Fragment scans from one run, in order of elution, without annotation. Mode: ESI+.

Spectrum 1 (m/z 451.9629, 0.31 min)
201.9340:100 185.9601:28 184.0735:23 137.0459:13 159.0276:8 126.0221:8 206.0555:7 169.9858:5 222.0302:4 148.0042:2

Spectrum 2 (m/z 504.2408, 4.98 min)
409.1829:100 427.1934:73 463.2140:63 445.2034:45 407.1666:18 410.1880:18 174.1275:7 481.2256:7 428.1969:7 464.2184:6 493.2403:5 446.2061:5 207.0629:5 425.1786:4 128.0388:4 407.4117:4 349.1413:4 311.8458:4 159.1845:3 313.0625:3 68.0877:3 282.8680:3

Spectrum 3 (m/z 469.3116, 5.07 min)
469.3142:100 355.2638:53 115.0367:23 373.2738:16 356.2684:11 377.2668:8 62.0605:4 337.2519:3 374.2762:3 147.1168:2 61.0401:2 159.1164:2 378.2693:2 209.1313:2 175.7925:2 395.4260:2 61.9938:2

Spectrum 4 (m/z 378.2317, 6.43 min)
337.2047:100 355.2163:22 338.2081:14 319.1948:6 90.9767:4 67.9467:3 165.8989:3 199.8129:3 52.9835:3

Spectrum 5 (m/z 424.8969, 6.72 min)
90.9767:100 220.9350:54 288.9212:28 71.0859:3 423.2816:3 381.8401:3 357.8410:3 173.1729:3 78.9011:3 63.9620:2 71.9292:2 50.0768:2

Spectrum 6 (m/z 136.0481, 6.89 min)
136.0493:100 71.0295:30 72.0282:21 126.9555:17 91.0549:16 126.9719:16 109.0762:15 50.0359:11

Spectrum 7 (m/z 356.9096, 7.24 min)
90.9767:100 220.9349:58 288.9208:19 220.9550:3 338.3455:2 184.8902:2 309.1829:2 285.0564:2 206.9147:2

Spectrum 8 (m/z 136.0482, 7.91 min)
136.0486:100 109.0760:27 55.9079:15

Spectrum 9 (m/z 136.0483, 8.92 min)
136.0481:100 109.0767:38
